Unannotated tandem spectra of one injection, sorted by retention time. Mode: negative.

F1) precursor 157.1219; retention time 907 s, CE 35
DOMINANT: [157.122]
MINOR: [63.944; 75.961; 78.958; 113.059; 134.971; 138.970]

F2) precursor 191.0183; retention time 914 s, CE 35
DOMINANT: [111.007]
INTERMEDIATE: [85.028; 87.007; 112.011]
MINOR: [88.010; 129.018; 191.018]

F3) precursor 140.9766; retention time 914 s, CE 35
DOMINANT: [56.994; 122.966]
INTERMEDIATE: [60.992; 70.022; 123.120]

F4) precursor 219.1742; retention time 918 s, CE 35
DOMINANT: [219.174]
MINOR: [219.098; 219.130; 219.263]

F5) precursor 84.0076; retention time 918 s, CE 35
DOMINANT: [52.108; 54.314; 55.393; 55.896; 63.095; 68.652; 68.992; 71.582]

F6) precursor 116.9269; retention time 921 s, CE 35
DOMINANT: [60.992; 116.927]
INTERMEDIATE: [72.968; 73.028; 99.924]
MINOR: [59.012]

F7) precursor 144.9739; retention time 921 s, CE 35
DOMINANT: [56.994]
INTERMEDIATE: [60.992; 100.984]
MINOR: [83.049; 99.041; 101.059]

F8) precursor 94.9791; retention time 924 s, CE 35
DOMINANT: [76.968; 94.979]

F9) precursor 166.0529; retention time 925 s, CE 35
DOMINANT: [166.053]
INTERMEDIATE: [68.994; 79.956; 122.966]
MINOR: [56.994; 60.992; 80.964; 140.976]

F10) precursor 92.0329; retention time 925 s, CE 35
DOMINANT: [92.033]
INTERMEDIATE: [73.010]
MINOR: [74.022; 74.989; 75.989]

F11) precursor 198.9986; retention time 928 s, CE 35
DOMINANT: [128.995]
INTERMEDIATE: [58.992; 68.994; 146.986]
MINOR: [154.959]

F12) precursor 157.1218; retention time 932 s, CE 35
DOMINANT: [157.122]
MINOR: [78.958; 90.871; 108.136; 113.059; 134.971; 135.028]

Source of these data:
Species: Mus musculus
MS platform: Thermo Q Exactive Orbitrap
Material: maternal serum
Genotype: wild type dam
Health: normal pregnancy (euglycemic)
Treatment: 13C-glucose infusion of dam for 3 hours
Time: embryonic day 15
Title: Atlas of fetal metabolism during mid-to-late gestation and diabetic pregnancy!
